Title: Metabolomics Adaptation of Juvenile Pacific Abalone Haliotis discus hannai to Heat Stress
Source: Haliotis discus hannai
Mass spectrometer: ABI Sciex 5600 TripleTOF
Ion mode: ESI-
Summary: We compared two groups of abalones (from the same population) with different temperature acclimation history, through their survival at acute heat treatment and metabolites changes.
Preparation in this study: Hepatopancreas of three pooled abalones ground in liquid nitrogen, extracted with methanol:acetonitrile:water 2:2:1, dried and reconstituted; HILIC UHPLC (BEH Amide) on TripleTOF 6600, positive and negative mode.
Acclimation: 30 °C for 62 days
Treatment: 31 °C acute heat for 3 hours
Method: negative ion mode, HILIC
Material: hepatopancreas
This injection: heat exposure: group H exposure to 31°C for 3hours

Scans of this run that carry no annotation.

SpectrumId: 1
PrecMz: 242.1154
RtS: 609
mz: [41.0064, 41.9995, 43.0009, 45.9927, 59.0135, 61.9886, 72.0467, 80.0476, 83.0539, 84.0481, 85.0301, 124.0050, 126.0572, 142.0139, 198.0484, 223.9569, 225.1509, 226.0268]
rel: [285, 666, 285, 285, 285, 999, 285, 285, 285, 285, 333, 333, 666, 333, 333, 333, 333, 666]

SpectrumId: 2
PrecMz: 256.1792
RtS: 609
mz: [41.9968, 59.0146, 61.9886, 65.0142, 65.9981, 79.9558, 80.9162, 82.9617, 96.9598, 99.0185, 101.0368, 109.0536, 112.9966, 120.0143, 124.0019, 125.0777, 220.1394, 228.9412]
rel: [999, 428, 500, 428, 428, 500, 500, 428, 428, 428, 428, 428, 428, 428, 500, 500, 999, 500]

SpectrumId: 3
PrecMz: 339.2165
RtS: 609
mz: [41.9977, 42.9981, 59.0157, 60.9957, 61.9897, 96.9598, 119.9404, 183.0161, 184.0231, 193.0960, 197.0331, 255.0761, 255.2310, 258.8493, 258.9737, 276.8740, 320.8835, 325.1773]
rel: [226, 113, 113, 113, 338, 226, 113, 564, 113, 113, 226, 113, 113, 113, 113, 226, 113, 999]

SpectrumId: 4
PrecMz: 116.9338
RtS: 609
mz: [59.0189, 59.9684, 60.9935, 73.0293, 75.0085, 75.9596, 76.9697, 83.9296, 90.0163, 98.9291, 99.9240, 100.9351]
rel: [14, 28, 14, 14, 12, 28, 294, 14, 14, 14, 999, 12]

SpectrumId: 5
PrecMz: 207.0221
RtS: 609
mz: [59.0103, 61.9897, 70.0038, 71.0150, 79.9584, 87.0479, 89.9936, 91.0190, 92.0192, 93.0466, 94.9815, 99.9240, 119.0218, 121.0340, 122.0131, 122.9634, 142.9415, 143.0507]
rel: [200, 400, 171, 400, 400, 200, 171, 171, 171, 200, 200, 200, 171, 171, 171, 200, 200, 999]

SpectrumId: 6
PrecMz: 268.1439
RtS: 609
mz: [41.9986, 59.0124, 60.9880, 61.9908, 70.0320, 72.0515, 72.9717, 79.9596, 84.0416, 85.0249, 87.0086, 89.0058, 96.9625, 124.0081, 126.0556, 183.0027, 264.9693, 265.1432]
rel: [333, 285, 285, 999, 285, 285, 285, 285, 285, 285, 285, 285, 285, 666, 333, 333, 333, 333]

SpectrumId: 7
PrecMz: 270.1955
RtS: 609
mz: [41.9995, 43.0202, 61.9875, 63.9894, 82.0668, 85.0107, 90.0123, 94.0306, 114.0912, 119.0233, 121.9495, 122.9774, 136.0146, 143.1247, 145.0156, 152.1149, 154.0344, 167.0551]
rel: [500, 428, 999, 428, 428, 428, 428, 428, 428, 428, 428, 428, 428, 428, 428, 428, 428, 428]

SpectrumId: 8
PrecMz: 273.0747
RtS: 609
mz: [43.0009, 57.0343, 59.0135, 71.0162, 73.0257, 79.9584, 81.0326, 85.0340, 89.0098, 96.9584, 100.9337, 105.9877, 107.0247, 114.9319, 116.9261, 188.9377, 192.8910, 236.8957]
rel: [50, 50, 999, 50, 50, 50, 50, 50, 50, 50, 50, 50, 50, 50, 174, 174, 58, 58]

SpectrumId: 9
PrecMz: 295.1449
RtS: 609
mz: [41.9986, 59.0146, 61.9897, 65.0131, 80.9137, 96.9570, 119.0172, 126.0477, 132.9363, 176.9213, 178.9796, 188.9416, 197.0627, 214.8835, 222.1729, 230.9828, 248.9767, 295.1406]
rel: [285, 999, 666, 285, 666, 333, 333, 333, 333, 333, 333, 333, 333, 333, 666, 333, 333, 666]

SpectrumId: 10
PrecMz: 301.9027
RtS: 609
mz: [42.0023, 42.9999, 61.9853, 74.0247, 78.9238, 79.9609, 89.0217, 95.9770, 124.0050, 126.9075, 128.0308, 138.9475, 141.0059, 150.0387, 151.9850, 165.0721, 188.0733, 189.0324]
rel: [666, 285, 999, 285, 999, 285, 285, 285, 333, 285, 285, 285, 285, 285, 333, 285, 285, 666]

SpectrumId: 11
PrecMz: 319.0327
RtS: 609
mz: [41.9986, 42.9999, 59.0146, 61.9886, 62.9884, 71.0210, 87.0086, 96.9584, 110.9978, 117.9251, 119.0417, 134.9791, 135.9507, 156.9767, 214.8752, 231.0789, 240.8944, 301.0193]
rel: [285, 333, 333, 999, 285, 285, 285, 333, 285, 285, 285, 285, 285, 333, 333, 333, 333, 333]

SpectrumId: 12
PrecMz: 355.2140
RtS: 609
mz: [45.9936, 59.0135, 60.9924, 61.9853, 63.9928, 79.9621, 83.0526, 84.0545, 95.0500, 96.0101, 98.9556, 110.9727, 122.9743, 124.0003, 126.9819, 274.8737, 282.9445, 293.1594]
rel: [285, 285, 666, 999, 285, 285, 285, 285, 285, 285, 285, 285, 285, 333, 333, 333, 333, 333]

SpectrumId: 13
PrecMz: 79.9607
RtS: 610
mz: [63.9614, 64.9621, 76.9611, 79.9584]
rel: [285, 285, 285, 999]

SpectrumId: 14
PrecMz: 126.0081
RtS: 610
mz: [41.0154, 41.9996, 45.9946, 53.0266, 54.0394, 61.9886, 63.9973, 65.9992, 69.0021, 70.0367, 79.9584, 81.9523, 82.9873, 84.9822, 95.9536, 97.9350, 99.9212]
rel: [237, 999, 119, 102, 102, 119, 119, 119, 237, 102, 237, 593, 102, 102, 237, 119, 119]

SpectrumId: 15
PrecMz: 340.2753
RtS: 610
mz: [45.9946, 59.0146, 61.9886, 98.0199, 116.9261, 122.9759, 124.0082, 183.0123, 184.0156, 205.1213, 207.0156, 208.1737, 209.0221, 209.1623, 220.1478, 278.1617, 303.9377, 312.2675]
rel: [113, 113, 999, 57, 57, 57, 170, 113, 57, 113, 49, 49, 49, 49, 57, 57, 57, 113]

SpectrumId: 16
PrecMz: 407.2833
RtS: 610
mz: [59.0124, 60.9946, 110.9727, 122.9775, 123.9972, 135.9655, 154.0380, 178.9872, 211.0078, 268.1218, 269.0960, 296.8694, 309.1389, 311.1808, 311.2849, 325.1824, 327.1595, 389.2532]
rel: [999, 82, 82, 165, 82, 82, 82, 165, 82, 82, 82, 82, 82, 82, 82, 82, 82, 494]

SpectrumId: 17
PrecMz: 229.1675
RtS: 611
mz: [40.0234, 42.0005, 56.9940, 59.0167, 59.9902, 60.9946, 61.9953, 69.0336, 82.9732, 92.9911, 95.9468, 96.9833, 100.0772, 122.9681, 125.0699, 183.1720, 193.1371, 211.1384]
rel: [132, 396, 741, 132, 132, 528, 132, 132, 264, 132, 132, 264, 132, 999, 396, 264, 264, 264]

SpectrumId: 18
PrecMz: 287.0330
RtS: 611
mz: [41.9968, 59.0135, 60.9935, 61.9931, 83.0500, 96.9542, 101.0058, 116.9337, 122.9775, 124.0097, 139.0420, 141.0025, 180.9951, 207.1531, 225.1636, 227.1989, 232.9283, 267.0115]
rel: [34, 103, 171, 69, 171, 34, 34, 34, 69, 69, 34, 69, 69, 103, 999, 69, 69, 69]

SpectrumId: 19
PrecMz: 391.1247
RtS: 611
mz: [59.0135, 60.9935, 61.9897, 78.9200, 92.9233, 94.9254, 96.9612, 119.9450, 124.0097, 136.9948, 146.9666, 151.0026, 165.0450, 167.0260, 188.9378, 220.9304, 225.0287, 248.9702]
rel: [999, 463, 309, 154, 154, 309, 154, 154, 309, 154, 309, 154, 309, 154, 154, 154, 154, 154]

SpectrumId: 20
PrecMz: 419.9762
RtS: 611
mz: [42.0050, 57.9774, 59.0124, 60.9946, 61.9853, 79.9559, 94.0320, 96.9598, 98.0240, 99.0060, 101.9812, 106.9927, 119.9420, 121.9464, 124.0066, 258.9014, 341.8604, 383.8462]
rel: [45, 45, 53, 53, 53, 106, 45, 53, 45, 45, 45, 45, 53, 53, 999, 53, 53, 53]

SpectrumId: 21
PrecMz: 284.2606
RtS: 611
mz: [42.0013, 59.0145, 61.9874, 83.0474, 84.0557, 96.9569, 112.0038, 122.9664, 124.0002, 125.0477, 126.0571, 127.0103, 136.0063, 140.9857, 157.0382, 166.0592, 198.9570, 284.2648]
rel: [28, 81, 53, 28, 53, 28, 28, 28, 28, 28, 28, 28, 53, 28, 28, 28, 53, 999]

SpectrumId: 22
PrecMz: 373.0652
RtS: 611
mz: [42.9990, 59.0134, 60.9924, 61.9874, 74.9926, 78.9199, 91.0189, 94.9786, 116.9260, 141.9250, 188.9375, 223.0239, 225.0115, 266.9583, 280.8961, 311.1679, 340.9875, 357.0140]
rel: [61, 694, 178, 377, 61, 117, 178, 117, 117, 117, 178, 233, 178, 117, 178, 999, 117, 627]

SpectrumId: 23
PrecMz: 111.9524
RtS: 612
mz: [41.9986, 43.0239, 44.0121, 50.0030, 57.9763, 64.0209, 66.0083, 67.0237, 79.9583]
rel: [89, 25, 30, 30, 25, 25, 30, 25, 999]

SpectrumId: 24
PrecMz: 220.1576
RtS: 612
mz: [42.0004, 57.0363, 58.0062, 59.0145, 61.9886, 62.9627, 79.9583, 80.9642, 96.9569, 116.9275, 124.0111, 148.0536, 154.9391, 157.8917, 164.0858, 177.1324, 204.1159, 205.1231]
rel: [46, 40, 40, 40, 139, 40, 46, 46, 46, 46, 46, 398, 46, 46, 46, 46, 93, 999]

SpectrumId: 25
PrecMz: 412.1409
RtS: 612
mz: [60.0260, 61.9941, 79.9620, 83.0474, 85.0287, 92.9259, 94.9800, 96.9624, 98.9527, 119.9418, 121.9463, 207.0719, 311.1704, 312.1554, 317.8570, 319.8645, 327.1794, 394.2343]
rel: [428, 500, 428, 428, 428, 428, 428, 428, 428, 428, 500, 500, 999, 500, 500, 500, 500, 500]

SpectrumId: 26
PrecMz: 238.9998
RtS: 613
mz: [41.9995, 59.0135, 59.9684, 61.9875, 74.9902, 91.0217, 94.9801, 96.9597, 149.0076, 206.9972, 223.0261]
rel: [17, 14, 19, 16, 269, 188, 15, 26, 105, 82, 999]

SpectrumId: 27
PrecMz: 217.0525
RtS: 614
mz: [41.0056, 41.9969, 43.0000, 59.0146, 61.9898, 62.9639, 65.9981, 71.0163, 76.9673, 85.0069, 87.0060, 93.0359, 96.9599, 98.9501, 127.0280, 145.0242, 154.8852, 157.1284]
rel: [166, 318, 318, 635, 999, 635, 166, 166, 318, 318, 318, 318, 635, 484, 318, 318, 318, 318]

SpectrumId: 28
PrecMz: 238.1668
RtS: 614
mz: [42.0014, 61.9876, 76.9575, 79.9559, 81.9588, 89.0430, 93.9803, 96.9571, 108.0215, 111.0216, 118.0366, 122.0226, 127.0232, 148.0163, 150.0423, 154.0677, 160.0057, 179.0964]
rel: [300, 999, 157, 157, 300, 157, 157, 300, 157, 157, 157, 157, 157, 300, 157, 157, 157, 300]

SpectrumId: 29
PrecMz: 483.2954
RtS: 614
mz: [61.9931, 119.9451, 122.9791, 146.9667, 153.0021, 154.9464, 170.9998, 248.9615, 254.9843, 255.2268, 258.9152, 309.1491, 325.1802, 339.2026, 343.0752, 345.9444, 363.1346, 364.8586]
rel: [136, 259, 136, 259, 136, 136, 136, 136, 136, 999, 136, 136, 136, 136, 136, 136, 136, 136]

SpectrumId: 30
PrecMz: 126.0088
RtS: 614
mz: [40.0261, 41.0164, 42.0005, 45.0031, 45.9927, 52.0184, 61.9876, 62.9885, 63.9906, 66.0016, 68.9951, 79.9559, 81.9537, 82.9592, 95.9523, 97.9337, 99.9255, 108.9789]
rel: [23, 53, 722, 23, 27, 23, 106, 23, 80, 53, 53, 53, 999, 27, 194, 27, 27, 27]

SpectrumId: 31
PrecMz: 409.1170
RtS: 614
mz: [59.0125, 60.9936, 61.9865, 80.9176, 96.9626, 119.0189, 119.9482, 124.0067, 146.9684, 155.0409, 187.0573, 221.0267, 223.9824, 235.0955, 311.1612, 325.1802, 391.0217, 391.2329]
rel: [595, 233, 109, 72, 72, 316, 72, 109, 72, 72, 109, 336, 72, 72, 109, 999, 145, 228]

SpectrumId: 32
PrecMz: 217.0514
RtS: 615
mz: [42.0014, 43.0000, 57.0332, 59.0146, 61.9887, 62.9639, 73.0270, 76.9697, 78.9226, 80.9175, 83.0462, 85.0068, 86.0230, 93.0413, 96.9598, 98.9557, 127.0231, 157.1195]
rel: [304, 456, 304, 760, 760, 760, 304, 608, 304, 304, 304, 456, 304, 456, 999, 304, 456, 608]

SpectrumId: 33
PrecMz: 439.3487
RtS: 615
mz: [59.0124, 60.9892, 61.9875, 79.9509, 83.0501, 96.9626, 122.9759, 152.0405, 224.1737, 265.1456, 304.9504, 311.1660, 320.8711, 339.2128, 402.8447, 420.8564, 421.3063, 421.8632]
rel: [304, 152, 608, 152, 152, 304, 304, 304, 456, 304, 304, 304, 304, 304, 304, 304, 999, 890]

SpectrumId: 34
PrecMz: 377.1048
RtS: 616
mz: [42.9991, 59.0157, 60.9914, 61.9887, 62.9985, 80.9163, 124.0098, 188.9379, 220.1417, 257.9257, 258.9219, 274.8716, 275.1302, 292.8855, 293.1814, 340.8662, 358.8731, 358.9876]
rel: [116, 116, 206, 272, 58, 272, 91, 116, 949, 91, 198, 173, 91, 91, 116, 999, 116, 91]

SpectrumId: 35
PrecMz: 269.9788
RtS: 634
mz: [42.0005, 61.9875, 64.9701, 79.9571, 82.0643, 83.0500, 87.0112, 94.9774, 96.0404, 96.9598, 98.0296, 108.0463, 119.0142, 122.9759, 124.0082, 125.0730, 224.1757, 252.1712]
rel: [489, 935, 149, 744, 298, 234, 149, 298, 149, 149, 149, 149, 149, 510, 999, 149, 510, 298]

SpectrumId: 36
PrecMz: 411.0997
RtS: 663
mz: [59.0136, 60.9926, 61.9876, 79.9585, 94.9255, 96.9641, 99.9228, 116.9309, 124.0068, 146.9668, 155.0813, 188.9381, 310.8740, 311.1664, 326.1899, 327.1856, 347.1167, 411.1036]
rel: [999, 350, 450, 87, 87, 137, 87, 137, 262, 225, 137, 137, 475, 662, 400, 225, 137, 175]
